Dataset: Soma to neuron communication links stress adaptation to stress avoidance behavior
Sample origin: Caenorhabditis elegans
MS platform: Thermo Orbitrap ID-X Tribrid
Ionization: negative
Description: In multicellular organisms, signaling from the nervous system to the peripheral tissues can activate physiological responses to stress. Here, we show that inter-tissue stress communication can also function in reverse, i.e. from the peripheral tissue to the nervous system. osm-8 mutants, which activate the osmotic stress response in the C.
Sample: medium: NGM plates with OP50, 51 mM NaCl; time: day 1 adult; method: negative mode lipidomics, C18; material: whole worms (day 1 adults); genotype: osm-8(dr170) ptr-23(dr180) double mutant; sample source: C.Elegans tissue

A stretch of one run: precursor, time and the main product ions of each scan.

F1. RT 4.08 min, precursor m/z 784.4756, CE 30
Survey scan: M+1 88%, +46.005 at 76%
m/z;RelativeIntensity
281.2471;100
221.1191;59
235.1346;46
784.4817;34
255.2318;26
108.9288;20
177.1284;18
506.3227;16
512.2683;16
512.7979;15
413.8786;14
319.0998;13
111.9280;13
474.2170;12

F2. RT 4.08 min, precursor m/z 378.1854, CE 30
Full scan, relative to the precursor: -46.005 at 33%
m/z;RelativeIntensity
362.1526;100
294.0889;70
293.0912;25
176.5380;10

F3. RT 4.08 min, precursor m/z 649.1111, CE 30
m/z;RelativeIntensity
358.9950;100
293.0715;65
427.0580;57
97.0664;46
283.2610;37
225.0079;35
144.8724;33
249.1922;32
506.5906;31
144.8578;30

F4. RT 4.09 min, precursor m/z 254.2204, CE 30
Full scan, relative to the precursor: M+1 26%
m/z;RelativeIntensity
254.2204;100
60.2685;8

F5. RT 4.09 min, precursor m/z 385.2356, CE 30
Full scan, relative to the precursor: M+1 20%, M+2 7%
m/z;RelativeIntensity
303.2333;100
59.0139;19
259.2440;9
385.2400;7

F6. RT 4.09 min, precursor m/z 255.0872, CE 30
m/z;RelativeIntensity
255.2328;100
255.2004;4
255.1626;1
254.2197;1

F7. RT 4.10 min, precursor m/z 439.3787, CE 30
m/z;RelativeIntensity
61.9882;100
59.0137;96
381.3357;88

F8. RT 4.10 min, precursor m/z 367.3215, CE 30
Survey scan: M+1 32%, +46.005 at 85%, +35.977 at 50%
m/z;RelativeIntensity
232.8906;100
109.9819;94
133.9565;82

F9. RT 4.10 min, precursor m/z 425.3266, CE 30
m/z;RelativeIntensity
326.8916;100
293.0723;91
119.0740;84

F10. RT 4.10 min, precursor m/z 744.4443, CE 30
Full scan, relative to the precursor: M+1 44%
m/z;RelativeIntensity
295.2648;100
123.0815;65
167.0712;62
106.0581;51

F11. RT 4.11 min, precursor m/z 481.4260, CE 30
m/z;RelativeIntensity
284.2678;100
283.2645;32
196.0382;10
481.4320;9
285.2719;4

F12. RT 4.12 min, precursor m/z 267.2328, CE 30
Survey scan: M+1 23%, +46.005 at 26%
m/z;RelativeIntensity
267.2326;100
251.8586;4

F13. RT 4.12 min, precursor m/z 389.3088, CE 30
m/z;RelativeIntensity
59.0138;100

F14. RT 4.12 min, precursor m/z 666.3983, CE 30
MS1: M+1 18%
m/z;RelativeIntensity
109.0660;100
283.2652;89
153.0563;62
666.3905;35
242.7268;28
170.0154;26
196.1319;26
211.2458;26
216.8080;26
239.2744;25

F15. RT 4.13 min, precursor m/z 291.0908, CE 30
m/z;RelativeIntensity
291.0927;100
59.0139;51
61.9883;28
225.9093;26
65.9076;24

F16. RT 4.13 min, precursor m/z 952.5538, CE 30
m/z;RelativeIntensity
305.2493;100
303.2353;67
628.6426;57
351.9380;55
176.8268;53
170.8825;52
297.3248;52
397.2715;49
212.9653;48

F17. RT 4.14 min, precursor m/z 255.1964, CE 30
m/z;RelativeIntensity
255.2328;100
255.2010;4
255.3037;1
255.1627;1

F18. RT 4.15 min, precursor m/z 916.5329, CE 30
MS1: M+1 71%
m/z;RelativeIntensity
301.2171;100
315.1972;26
257.2267;26
168.0432;21
271.2078;14
224.0693;14
267.2330;12
269.2488;11
152.9954;11
842.5189;8
796.4523;7
650.3347;6
274.8210;6
317.7152;6
125.0011;6
107.1308;5

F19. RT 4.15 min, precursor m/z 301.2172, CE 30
m/z;RelativeIntensity
59.0139;100
301.2141;81
87.0088;34
99.0456;20

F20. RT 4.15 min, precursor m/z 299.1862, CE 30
m/z;RelativeIntensity
87.0088;100
217.0025;95
59.0139;93
281.2116;81
76.8906;62
51.9076;60
52.9892;57
281.0218;57
93.8601;57

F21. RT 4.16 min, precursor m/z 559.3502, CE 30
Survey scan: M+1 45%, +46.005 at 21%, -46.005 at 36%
m/z;RelativeIntensity
559.3504;100
78.9589;83
403.2640;69
511.4534;59
179.9303;48

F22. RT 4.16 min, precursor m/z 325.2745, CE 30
m/z;RelativeIntensity
325.2768;100
127.0413;19
265.9497;16

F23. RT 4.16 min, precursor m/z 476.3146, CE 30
m/z;RelativeIntensity
59.0137;100
97.0658;31
113.0607;23
61.9888;18

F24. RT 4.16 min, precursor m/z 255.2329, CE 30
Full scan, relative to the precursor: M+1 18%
m/z;RelativeIntensity
255.2328;100
255.2006;4
255.1616;1
255.3034;1
255.2868;1

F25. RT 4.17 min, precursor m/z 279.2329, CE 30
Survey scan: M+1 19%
m/z;RelativeIntensity
279.2329;100
279.1522;1

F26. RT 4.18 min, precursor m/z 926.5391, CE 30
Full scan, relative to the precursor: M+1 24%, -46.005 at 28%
m/z;RelativeIntensity
279.2334;100
261.1499;23
561.4683;22
295.2652;20
852.5337;19
926.5369;19
328.0488;19

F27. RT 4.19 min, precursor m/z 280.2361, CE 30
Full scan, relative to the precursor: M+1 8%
m/z;RelativeIntensity
280.2365;100
279.2328;2
280.1559;1

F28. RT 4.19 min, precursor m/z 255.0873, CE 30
m/z;RelativeIntensity
255.2329;100
255.2005;4
255.1630;1

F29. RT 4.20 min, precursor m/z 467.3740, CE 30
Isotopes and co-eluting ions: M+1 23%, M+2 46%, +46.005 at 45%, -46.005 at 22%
m/z;RelativeIntensity
467.3776;100
87.0085;19
449.3611;19
295.0716;18
92.9601;17
150.0744;16
59.0138;15

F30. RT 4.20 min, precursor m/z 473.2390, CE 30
m/z;RelativeIntensity
59.0138;100
87.0087;29
151.0076;20
211.2230;18

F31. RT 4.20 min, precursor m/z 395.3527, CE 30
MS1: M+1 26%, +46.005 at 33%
m/z;RelativeIntensity
57.0346;100
266.6509;88
72.8440;83
242.6336;82

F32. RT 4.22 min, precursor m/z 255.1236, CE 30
m/z;RelativeIntensity
255.2328;100
255.2013;4
255.3035;1
255.1615;1
255.2868;1

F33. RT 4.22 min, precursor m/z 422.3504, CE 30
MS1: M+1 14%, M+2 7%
m/z;RelativeIntensity
59.0138;100
215.4850;9
147.0146;8
196.2416;8
117.7064;7
57.8811;7

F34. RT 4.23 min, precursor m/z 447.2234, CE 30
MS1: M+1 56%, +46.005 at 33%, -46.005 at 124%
m/z;RelativeIntensity
59.0140;100
98.8809;47
87.0090;45
55.9173;41

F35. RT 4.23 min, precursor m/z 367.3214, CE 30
m/z;RelativeIntensity
80.0168;100

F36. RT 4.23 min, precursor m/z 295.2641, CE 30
m/z;RelativeIntensity
295.2655;100
236.2001;12

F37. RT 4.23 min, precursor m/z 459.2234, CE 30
m/z;RelativeIntensity
279.2322;100
59.0138;56
76.5360;14
88.7673;13
55.8447;13
307.1290;12
141.6870;12

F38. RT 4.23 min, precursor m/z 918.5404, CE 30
m/z;RelativeIntensity
267.2338;100
301.2188;67
295.2639;67
302.2199;56
303.2299;46
290.8239;41

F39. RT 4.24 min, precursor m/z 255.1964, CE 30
m/z;RelativeIntensity
255.2329;100
255.2014;4
255.1616;1

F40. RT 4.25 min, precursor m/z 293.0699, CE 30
m/z;RelativeIntensity
293.0709;100
193.1598;17
102.9354;12
250.9772;11
249.1840;11
270.7688;11
154.1684;10

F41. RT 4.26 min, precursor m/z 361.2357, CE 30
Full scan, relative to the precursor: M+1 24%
m/z;RelativeIntensity
280.2365;100
59.0139;21
279.2343;14
63.3352;8

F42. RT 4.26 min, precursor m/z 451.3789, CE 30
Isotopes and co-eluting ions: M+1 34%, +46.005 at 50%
m/z;RelativeIntensity
451.3828;100
121.0298;23
196.0802;8
71.8798;8

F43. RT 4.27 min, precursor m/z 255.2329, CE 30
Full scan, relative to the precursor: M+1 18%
m/z;RelativeIntensity
255.2327;100
255.2014;3
255.1615;1
255.3035;1
255.2869;1

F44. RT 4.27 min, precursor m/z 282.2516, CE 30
m/z;RelativeIntensity
282.2515;100
63.1525;6
124.8003;5
182.6756;5
194.1949;5
95.0313;5
215.6767;5
251.6328;5
65.8570;4

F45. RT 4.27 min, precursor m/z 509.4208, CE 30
m/z;RelativeIntensity
509.4221;100
493.1386;39
425.0753;19
494.1361;11
491.4179;9
144.1447;6
273.9444;6
299.2169;6
225.1134;6
342.9237;5

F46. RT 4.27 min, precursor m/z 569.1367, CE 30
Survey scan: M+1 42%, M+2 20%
m/z;RelativeIntensity
569.1365;100
353.0379;48
421.0986;17
61.9883;14
284.9775;12
66.0720;11
82.1178;10
75.0077;9
348.3626;9
553.9085;9

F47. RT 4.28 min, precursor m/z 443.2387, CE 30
m/z;RelativeIntensity
59.0138;100
279.2332;74
361.2387;42
87.0083;31
204.8245;29
113.0607;28

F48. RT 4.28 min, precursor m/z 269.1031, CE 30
m/z;RelativeIntensity
72.9927;100

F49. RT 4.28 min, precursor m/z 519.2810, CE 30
m/z;RelativeIntensity
59.0139;100
57.0346;56
429.4636;52
87.0088;43

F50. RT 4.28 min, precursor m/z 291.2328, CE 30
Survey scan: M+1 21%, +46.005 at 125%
m/z;RelativeIntensity
291.2347;100
59.0136;30
75.3653;30
61.9884;28
71.5617;27
50.3850;22
161.6754;21

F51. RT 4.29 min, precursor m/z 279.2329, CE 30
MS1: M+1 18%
m/z;RelativeIntensity
279.2330;100
279.1533;1
279.3132;1
279.2972;1

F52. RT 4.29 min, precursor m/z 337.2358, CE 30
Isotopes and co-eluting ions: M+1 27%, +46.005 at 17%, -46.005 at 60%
m/z;RelativeIntensity
255.2329;100
337.2372;13
59.0137;10
186.9494;6
53.0662;5

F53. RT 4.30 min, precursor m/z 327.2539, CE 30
m/z;RelativeIntensity
327.2561;100
59.0139;48
309.2463;20
92.9672;19

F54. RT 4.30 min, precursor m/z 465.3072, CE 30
m/z;RelativeIntensity
293.0703;100
59.0137;16
294.0722;12
61.9884;6

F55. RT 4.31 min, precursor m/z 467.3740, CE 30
m/z;RelativeIntensity
467.3770;100
295.0699;76
59.0140;37
259.9817;20

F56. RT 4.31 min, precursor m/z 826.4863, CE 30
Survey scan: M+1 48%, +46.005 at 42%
m/z;RelativeIntensity
826.4930;100
281.2492;94
283.2658;46
140.0122;44
124.9992;31
180.8881;31
301.2197;28
368.0007;28
808.4807;27
155.9137;27
256.8782;26
200.8219;26
426.9655;25

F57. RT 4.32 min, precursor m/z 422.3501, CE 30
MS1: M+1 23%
m/z;RelativeIntensity
59.0138;100

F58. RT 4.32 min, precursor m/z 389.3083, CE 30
m/z;RelativeIntensity
59.0138;100

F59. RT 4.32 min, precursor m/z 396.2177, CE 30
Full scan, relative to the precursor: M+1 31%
m/z;RelativeIntensity
396.2181;100
154.1578;4
304.8063;3
70.0642;3
328.8486;3

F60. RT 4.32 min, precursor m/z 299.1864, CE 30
m/z;RelativeIntensity
59.0139;100
299.1898;98
217.0039;66
87.0087;32

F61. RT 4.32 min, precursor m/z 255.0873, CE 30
m/z;RelativeIntensity
255.2328;100
255.2017;3
255.1617;1
255.3037;1

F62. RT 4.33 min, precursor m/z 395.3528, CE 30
m/z;RelativeIntensity
395.3557;100
61.9885;11
191.1716;10
301.7979;9
88.8808;9

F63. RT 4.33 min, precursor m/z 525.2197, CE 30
m/z;RelativeIntensity
353.0381;100
293.0720;88
59.0140;45
140.8997;34
